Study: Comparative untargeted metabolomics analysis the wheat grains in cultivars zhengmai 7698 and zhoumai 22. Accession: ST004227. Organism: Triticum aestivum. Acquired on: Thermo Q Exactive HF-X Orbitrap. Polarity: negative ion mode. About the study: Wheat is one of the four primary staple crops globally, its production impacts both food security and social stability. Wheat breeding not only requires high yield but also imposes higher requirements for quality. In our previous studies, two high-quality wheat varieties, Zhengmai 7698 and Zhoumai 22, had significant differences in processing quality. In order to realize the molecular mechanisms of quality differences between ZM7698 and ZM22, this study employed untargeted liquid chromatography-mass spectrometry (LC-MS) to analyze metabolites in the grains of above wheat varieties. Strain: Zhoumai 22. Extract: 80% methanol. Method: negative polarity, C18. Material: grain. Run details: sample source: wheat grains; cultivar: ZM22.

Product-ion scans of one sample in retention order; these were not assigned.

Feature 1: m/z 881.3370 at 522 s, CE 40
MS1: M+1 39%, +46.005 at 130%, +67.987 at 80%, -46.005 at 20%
    300.9791: 999
    709.6066: 204
    342.7792: 144
    563.3906: 134
    152.8969: 130
    449.2854: 130
    183.0175: 118

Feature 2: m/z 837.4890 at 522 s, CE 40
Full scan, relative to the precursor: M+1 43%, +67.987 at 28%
    279.2373: 999
    300.9747: 975
    301.0252: 620
    221.7453: 599
    483.1450: 334
    482.9686: 331
    755.2523: 319
    73.9062: 302
    96.0760: 293
    74.0519: 281

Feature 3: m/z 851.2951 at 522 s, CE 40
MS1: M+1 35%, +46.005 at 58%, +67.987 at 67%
    301.0082: 999
    300.9647: 536
    710.3599: 311
    710.4715: 204
    107.0334: 156
    118.0578: 154
    636.0226: 150
    317.1439: 148

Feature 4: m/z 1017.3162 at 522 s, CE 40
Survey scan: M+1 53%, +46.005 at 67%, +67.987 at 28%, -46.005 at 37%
    300.9863: 999
    709.6341: 303
    124.6936: 136
    460.6937: 135
    78.1308: 113
    165.6302: 111

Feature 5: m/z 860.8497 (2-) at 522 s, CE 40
    216.1033: 999
    281.2484: 813
    279.2349: 675
    241.0110: 561
    282.2521: 427
    280.2360: 425
    152.9949: 293
    300.9755: 241
    223.0045: 128
    189.7547: 118
    1021.1592: 118
    805.7006: 116
    729.4937: 115
    124.5072: 91

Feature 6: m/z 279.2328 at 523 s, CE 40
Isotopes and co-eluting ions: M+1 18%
    279.2331: 999
    259.0037: 5
    261.2268: 5

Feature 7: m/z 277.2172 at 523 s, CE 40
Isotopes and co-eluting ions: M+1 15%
    277.2173: 999
    79.9567: 18
    216.9913: 15
    256.9842: 13
    228.9899: 12
    192.9908: 11
    59.0130: 9
    112.8531: 6

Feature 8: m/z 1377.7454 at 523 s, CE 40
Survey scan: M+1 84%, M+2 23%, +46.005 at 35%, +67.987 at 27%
    301.0049: 999
    437.1266: 645
    300.9635: 428
    710.3452: 428
    699.3535: 318
    397.1352: 251
    639.1569: 179
    346.2942: 158

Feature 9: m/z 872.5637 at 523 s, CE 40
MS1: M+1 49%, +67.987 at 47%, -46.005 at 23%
    300.9700: 999
    301.0132: 842
    699.0303: 333
    710.4728: 311
    851.4870: 294
    376.9383: 273
    76.9042: 246

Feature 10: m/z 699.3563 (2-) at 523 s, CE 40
    699.3475: 999
    397.1354: 753
    419.1154: 506
    300.9745: 382
    281.2485: 368
    437.1237: 220
    710.2953: 161
    301.0164: 161
    152.9941: 155
    112.9838: 153
    417.2400: 132
    113.0227: 132
    141.0023: 130
    101.0227: 125
    243.0461: 106
    125.0223: 101
    1284.1779: 92
    391.1819: 89
    279.2343: 89
    759.0381: 85
    498.4054: 84
    516.3097: 84
    119.0340: 84
    102.2257: 80
    199.8049: 78
    205.2528: 77
    114.1703: 74
    326.1906: 72
    295.9826: 71
    101.7369: 62

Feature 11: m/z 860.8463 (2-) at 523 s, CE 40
    300.9875: 999
    279.2342: 513
    281.2475: 485
    241.0120: 378
    714.7011: 306
    280.2362: 282
    282.2516: 242
    152.9946: 184
    1464.1918: 90
    714.5613: 84
    552.7454: 80
    310.7531: 72

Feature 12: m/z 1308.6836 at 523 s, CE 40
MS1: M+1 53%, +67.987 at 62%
    300.9955: 999
    710.3201: 232
    648.2070: 143
    155.0899: 142

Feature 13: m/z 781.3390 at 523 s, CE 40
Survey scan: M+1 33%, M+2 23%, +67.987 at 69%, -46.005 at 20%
    300.9972: 999
    221.7491: 474
    710.1823: 303
    231.7555: 257
    188.1882: 237
    339.9868: 228
    199.9417: 215
    158.9834: 187

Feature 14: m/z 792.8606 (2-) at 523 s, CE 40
    300.9996: 999
    112.9845: 667
    715.4731: 302
    931.4444: 101
    508.4550: 95
    306.8174: 89
    114.3006: 80
    176.9847: 78
    137.7232: 78
    128.3114: 73
    118.2830: 72

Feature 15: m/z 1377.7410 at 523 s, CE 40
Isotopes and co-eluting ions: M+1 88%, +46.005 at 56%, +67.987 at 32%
    300.9901: 999
    437.1266: 502
    710.0605: 362
    699.3594: 310
    677.3943: 174
    419.1160: 166
    397.1387: 161
    352.3108: 130

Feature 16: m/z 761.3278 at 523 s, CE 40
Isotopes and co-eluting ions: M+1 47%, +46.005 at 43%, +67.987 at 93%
    301.0108: 999
    300.9677: 848
    710.2457: 343
    404.3698: 293
    64.8938: 249

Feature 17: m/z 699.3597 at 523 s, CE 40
    301.0047: 999
    397.1398: 417
    699.3514: 233
    281.2515: 208
    419.1209: 200
    489.6577: 181
    287.1616: 173
    228.7559: 170
    437.1326: 169
    603.9410: 164
    96.9390: 148

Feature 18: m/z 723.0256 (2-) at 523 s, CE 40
    213.7233: 999
    397.1357: 701
    279.2329: 513
    300.9994: 243
    415.1456: 212
    677.3722: 172
    101.0229: 80
    113.0224: 67
    626.1666: 59
    149.0048: 56
    251.7599: 55
    218.2868: 51
    159.4883: 49
    481.3394: 48
    143.4856: 46
    126.7557: 44

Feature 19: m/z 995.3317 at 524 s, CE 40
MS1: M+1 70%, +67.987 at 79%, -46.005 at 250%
    300.9918: 999
    221.7614: 237
    301.0559: 219
    710.5113: 214
    578.6127: 203
    78.9588: 193
    416.3605: 185
    145.0557: 183
    133.8434: 179
    300.8202: 170
    83.9822: 169

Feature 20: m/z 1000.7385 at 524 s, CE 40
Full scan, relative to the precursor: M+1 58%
    279.2327: 999
    1000.7382: 612
    300.9732: 221
    78.9585: 158
    301.0159: 130
    709.7455: 114
    677.8333: 57
    200.7752: 46
    107.0188: 45
    175.9837: 41
    173.9086: 41

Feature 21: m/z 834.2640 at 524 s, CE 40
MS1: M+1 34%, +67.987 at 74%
    300.9711: 999
    301.0157: 647
    710.1827: 356
    710.0635: 355
    78.9586: 291
    173.7925: 269
    764.4021: 262
    471.8223: 228
    217.2581: 226
    121.0706: 212

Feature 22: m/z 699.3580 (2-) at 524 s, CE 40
    699.3477: 999
    215.3794: 853
    397.1344: 685
    281.2486: 645
    215.4062: 636
    419.1142: 399
    300.9834: 395
    152.9941: 367
    112.9842: 249
    437.1244: 244
    113.0234: 156
    141.0022: 156
    329.4904: 150
    212.7902: 148
    1138.7065: 144
    194.7309: 142
    205.1229: 137
    737.4498: 136
    126.6780: 131
    341.3436: 129
    345.0662: 128

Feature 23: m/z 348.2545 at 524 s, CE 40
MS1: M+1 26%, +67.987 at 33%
    88.0393: 999
    348.2566: 828
    301.0127: 163
    280.2411: 136
    300.9686: 129
    288.0043: 32

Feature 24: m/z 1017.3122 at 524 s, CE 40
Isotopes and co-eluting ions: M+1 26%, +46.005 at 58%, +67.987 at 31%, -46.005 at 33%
    301.0150: 999
    221.7525: 704
    300.9513: 578
    206.9032: 276
    204.8229: 258

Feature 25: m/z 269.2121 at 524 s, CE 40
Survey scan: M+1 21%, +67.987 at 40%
    269.2126: 999
    225.2222: 302
    71.0491: 100
    251.2021: 61
    223.2060: 28
    197.1911: 26
    83.0493: 18
    228.9923: 14

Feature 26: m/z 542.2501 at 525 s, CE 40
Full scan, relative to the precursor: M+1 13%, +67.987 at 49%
    152.9951: 999
    542.2509: 939
    213.8988: 711
    78.9579: 700
    300.9810: 160
    474.2667: 70
    455.2236: 65
    280.0241: 64
    112.9849: 62
    96.9691: 54
    192.9915: 50
    162.9803: 43
    88.0166: 38

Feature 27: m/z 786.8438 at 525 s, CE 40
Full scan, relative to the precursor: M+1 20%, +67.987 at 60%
    300.9857: 999
    714.1111: 265
    515.3893: 101
    307.2016: 90
    446.1206: 89
    480.2753: 85
    255.0611: 81

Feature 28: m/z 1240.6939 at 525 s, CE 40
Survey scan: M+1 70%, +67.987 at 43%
    214.1497: 999
    214.1232: 733
    300.9718: 215
    301.0124: 206
    361.3275: 113
    505.8266: 111
    179.8645: 105

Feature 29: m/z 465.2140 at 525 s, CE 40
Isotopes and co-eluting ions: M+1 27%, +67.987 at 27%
    397.2271: 999
    96.9590: 301
    300.9718: 182
    301.0146: 150
    142.1422: 63
    432.1517: 57
    234.0333: 57
    420.3443: 56
    237.8190: 53
    124.9378: 49
    55.9705: 42

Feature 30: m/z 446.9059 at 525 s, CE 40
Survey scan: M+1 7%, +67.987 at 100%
    174.9554: 999
    242.9433: 460
    146.9603: 456
    310.9366: 49
    118.9665: 36
    301.0099: 35
    300.9676: 32
